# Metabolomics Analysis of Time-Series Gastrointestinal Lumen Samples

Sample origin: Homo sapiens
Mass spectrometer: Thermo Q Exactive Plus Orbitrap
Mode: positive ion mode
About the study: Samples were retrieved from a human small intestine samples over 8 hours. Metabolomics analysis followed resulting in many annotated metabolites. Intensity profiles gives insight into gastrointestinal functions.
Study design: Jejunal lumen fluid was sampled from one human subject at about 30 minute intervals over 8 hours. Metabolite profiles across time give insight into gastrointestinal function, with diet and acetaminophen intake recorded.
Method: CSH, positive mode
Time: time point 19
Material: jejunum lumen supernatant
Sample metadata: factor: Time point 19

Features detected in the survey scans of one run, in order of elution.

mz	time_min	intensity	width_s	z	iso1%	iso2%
595.5111	10.61	1.6e5	2	-	-	-
1532.2874	10.61	1.4e5	3	1	78	-
879.7456	10.61	1.2e5	3	-	-	-
813.7114	10.61	1.1e5	4	-	-	-
132.1389	10.61	1.0e5	8	-	-	-
218.0854	10.62	2.1e5	10	-	-	-
905.7601	10.64	1.6e5	5	1	73	-
196.2204	10.64	1.2e5	9	-	-	-
802.8141	10.64	1.0e5	12	-	-	-
285.2910	10.64	1.0e5	5	-	-	-
223.2176	10.64	1.0e5	12	-	-	-
257.1694	10.64	1.0e5	11	-	-	-
900.8058	10.64	9.2e4	5	-	-	-
291.2443	10.65	1.4e5	4	-	-	-
379.9180	10.65	1.2e5	3	-	-	-
158.0635	10.66	9.6e4	30	-	-	-
718.8545	10.67	1.1e5	4	-	-	-
198.2367	10.67	9.5e4	32	-	-	-
489.8946	10.67	9.5e4	16	-	-	-
214.1442	10.68	4.8e5	4	-	-	-
225.1970	10.68	2.2e5	33	-	-	-
196.1623	10.68	1.3e5	9	-	-	-
228.1972	10.68	1.1e5	4	-	-	-
794.6181	10.69	4.0e5	6	-	-	-
1167.9191	10.69	3.1e5	5	-	-	-
159.0272	10.69	1.6e5	5	-	-	-
760.8268	10.69	1.2e5	2	-	-	-
481.4005	10.69	9.4e4	13	-	-	-
774.6916	10.70	3.2e5	5	-	-	-
370.3565	10.70	2.7e5	5	-	-	-
447.9059	10.70	1.1e5	6	-	-	-
548.4699	10.70	1.1e5	5	-	-	-
196.1600	10.70	1.5e5	12	-	-	-
1169.9258	10.70	9.7e4	6	-	-	-
856.7800	10.71	4.6e5	5	1	62	-
799.6955	10.71	2.5e5	4	-	-	-
138.1283	10.71	1.9e5	5	-	-	-
214.0605	10.71	1.2e5	2	-	-	-
128.9540	10.71	1.2e5	9	-	-	-
619.5089	10.72	2.9e5	5	1	37	-
795.6186	10.72	2.0e5	4	-	-	-
828.7477	10.72	1.7e5	4	-	-	-
786.8433	10.72	1.5e5	7	-	-	-
546.8331	10.72	1.3e5	3	-	-	-
214.0368	10.73	4.6e5	2	-	-	-
1168.9218	10.73	2.0e5	6	-	-	-
779.6471	10.74	4.8e5	5	1	21	-
1533.2927	10.74	2.0e5	4	1	46	-
532.8602	10.74	9.4e4	9	-	-	-
214.1443	10.75	5.1e5	5	-	-	-
398.8994	10.75	1.2e5	5	-	-	-
150.0273	10.77	2.6e5	38	-	-	-
172.1340	10.77	1.1e5	4	-	-	-
346.8825	10.77	9.4e4	6	-	-	-
142.9968	10.78	3.1e5	142	-	-	-
805.5520	10.78	1.1e5	4	-	-	-
152.1441	10.78	1.1e5	2	-	-	-
844.8042	10.78	9.8e4	7	-	-	-
228.2336	10.79	1.0e5	9	-	-	-
252.0468	10.80	2.4e5	27	-	-	-
170.0278	10.80	1.0e5	7	-	-	-
126.1112	10.80	9.2e4	5	-	-	-
177.0221	10.80	9.2e4	6	-	-	-
142.1596	10.81	1.5e5	7	-	-	-
178.1345	10.81	1.4e5	7	-	-	-
214.0298	10.82	4.2e5	4	-	-	-
602.8622	10.82	1.3e5	3	-	-	-
776.8135	10.82	1.1e5	5	-	-	-
682.8087	10.82	1.0e5	5	-	-	-
140.0687	10.82	8.9e4	13	-	-	-
223.2176	10.82	8.5e4	11	-	-	-
321.2609	10.83	1.5e5	5	-	-	-
412.8550	10.83	1.4e5	4	-	-	-
450.3428	10.83	1.3e5	7	-	-	-
220.1683	10.83	1.3e5	3	-	-	-
431.2405	10.83	1.1e5	3	-	-	-
449.1557	10.83	9.8e4	4	-	-	-
285.2910	10.84	9.5e4	6	-	-	-
214.1167	10.85	1.7e5	15	-	-	-
214.0611	10.85	1.5e5	6	-	-	-
252.2331	10.85	1.0e5	14	-	-	-
256.0473	10.85	9.2e4	5	-	-	-
824.7740	10.86	5.0e5	3	1	60	-
852.8026	10.86	1.5e5	2	-	-	-
158.0351	10.86	1.3e5	10	-	-	-
894.8519	10.86	1.2e5	3	-	-	-
634.8785	10.86	1.1e5	4	-	-	-
845.7028	10.87	2.0e5	3	-	-	-
644.8506	10.87	9.4e4	7	-	-	-
214.0714	10.88	3.3e5	6	-	-	-
215.1058	10.88	1.2e5	12	-	-	-
196.1840	10.88	8.3e4	3	-	-	-
142.0043	10.89	3.6e5	3	-	-	-
180.1026	10.89	1.4e5	5	-	-	-
853.8065	10.89	1.1e5	3	-	-	-
666.8385	10.89	1.5e5	7	-	-	-
181.1705	10.89	1.1e5	6	-	-	-
161.0076	10.89	9.1e4	18	-	-	-
363.9313	10.90	1.2e5	2	-	-	-
844.8018	10.90	1.1e5	2	-	-	-
360.3252	10.90	9.7e4	5	-	-	-
198.1351	10.90	9.5e4	31	-	-	-
157.9912	10.91	9.5e4	15	-	-	-
238.0686	10.91	8.4e4	5	-	-	-
196.1623	10.92	9.9e4	3	-	-	-
337.2555	10.92	9.3e4	4	-	-	-
217.0989	10.93	9.1e4	28	-	-	-
626.3512	10.93	1.5e5	5	-	-	-
214.0544	10.93	1.1e5	3	-	-	-
214.1233	10.93	1.1e5	5	-	-	-
624.8510	10.94	1.3e5	2	-	-	-
451.3631	10.94	1.2e5	5	-	-	-
786.8427	10.95	1.3e5	8	-	-	-
198.1969	10.96	1.6e5	21	-	-	-
481.4005	10.96	1.2e5	2	-	-	-
855.7442	10.96	1.2e5	4	-	-	-
140.9979	10.96	1.0e5	15	-	-	-
908.7806	10.97	3.1e5	4	-	-	-
530.8628	10.97	2.6e5	34	-	-	-
881.7614	10.97	2.6e5	4	1	53	-
214.0650	10.97	2.0e5	6	-	-	-
469.3309	10.97	1.7e5	5	-	-	-
903.8237	10.97	1.6e5	4	1	63	-
923.7503	10.97	1.3e5	4	1	74	-
142.0044	10.98	4.4e5	5	-	-	-
650.8684	10.98	9.9e4	5	-	-	-
478.8455	10.99	1.9e5	7	-	-	-
876.8061	10.99	1.2e5	4	1	80	-
159.0272	10.99	1.7e5	18	-	-	-
702.8661	10.99	1.6e5	11	-	-	-
907.7773	11.00	4.0e5	4	-	-	-
239.2256	11.00	3.5e5	152	-	-	-
902.8212	11.00	2.6e5	4	-	-	-
909.7832	11.00	1.2e5	4	-	-	-
760.8259	11.00	1.1e5	4	-	-	-
198.9576	11.01	9.9e4	10	-	-	-
346.8826	11.01	9.9e4	4	-	-	-
217.1056	11.02	3.2e5	30	-	-	-
304.2624	11.02	2.0e5	20	-	-	-
228.2336	11.02	1.0e5	5	-	-	-
214.0714	11.02	3.5e5	38	-	-	-
214.1133	11.02	2.4e5	8	-	-	-
138.0920	11.04	9.8e4	13	-	-	-
805.5523	11.05	1.1e5	4	-	-	-
381.2999	11.05	1.2e5	5	-	-	-
708.8260	11.05	8.6e4	10	-	-	-
142.0044	11.06	4.2e5	4	-	-	-
214.1096	11.06	3.6e5	7	-	-	-
352.2474	11.06	1.6e5	8	-	-	-
354.8961	11.07	1.6e5	5	-	-	-
155.1549	11.07	1.2e5	5	-	-	-
138.1283	11.08	1.5e5	7	-	-	-
213.2286	11.08	1.8e5	6	-	-	-
214.9579	11.08	1.7e5	6	-	-	-
232.1150	11.09	1.1e5	66	-	-	-
196.1810	11.10	1.7e5	25	-	-	-
281.2682	11.10	1.7e5	10	-	-	-
215.1058	11.10	1.3e5	5	-	-	-
401.3754	11.11	1.2e5	4	-	-	-
1266.0730	11.11	2.5e5	6	-	-	-
198.1803	11.12	3.4e5	3	1	19	-
158.1546	11.13	1.1e5	3	-	-	-
952.9256	11.13	1.0e5	2	-	-	-
925.8997	11.14	4.9e5	5	1	56	24
896.8504	11.14	4.8e5	4	-	-	-
873.7858	11.14	3.9e5	5	-	-	-
942.7809	11.14	1.9e5	4	1	61	-
910.8640	11.14	1.8e5	2	-	-	-
187.1270	11.14	1.3e5	5	-	-	-
883.8521	11.14	1.0e5	4	-	-	-
217.4557	11.14	1.0e5	3	-	-	-
1267.0765	11.15	1.6e5	3	-	-	-
1265.0704	11.16	2.8e5	6	-	-	-
938.9082	11.16	1.2e5	3	-	-	-
197.1682	11.17	1.1e5	37	-	-	-
214.1165	11.18	2.0e5	2	-	-	-
138.0919	11.18	1.3e5	1	-	-	-
462.8751	11.18	1.2e5	3	-	-	-
196.1623	11.18	1.1e5	8	-	-	-
151.0971	11.19	1.8e5	27	-	-	-
359.3283	11.19	1.0e5	16	-	-	-
278.2493	11.19	9.5e4	4	-	-	-
217.0988	11.20	1.1e5	22	-	-	-
238.0686	11.21	1.1e5	14	-	-	-
776.8148	11.21	9.8e4	6	-	-	-
228.1972	11.21	9.3e4	6	-	-	-
210.0593	11.21	1.8e5	7	-	-	-
159.0272	11.21	1.6e5	15	-	-	-
257.1693	11.21	1.0e5	17	-	-	-
319.2452	11.21	9.0e4	9	-	-	-
332.2211	11.21	9.0e4	4	-	-	-
592.8342	11.22	9.9e4	2	-	-	-
225.2101	11.23	5.2e5	193	-	-	-
196.1598	11.23	1.6e5	9	-	-	-
284.9115	11.23	1.5e5	2	-	-	-
352.2474	11.23	1.4e5	5	-	-	-
302.1417	11.23	1.4e5	3	-	-	-
448.3519	11.23	1.4e5	2	-	-	-
381.2996	11.23	1.1e5	4	-	-	-
450.3429	11.23	9.8e4	4	-	-	-
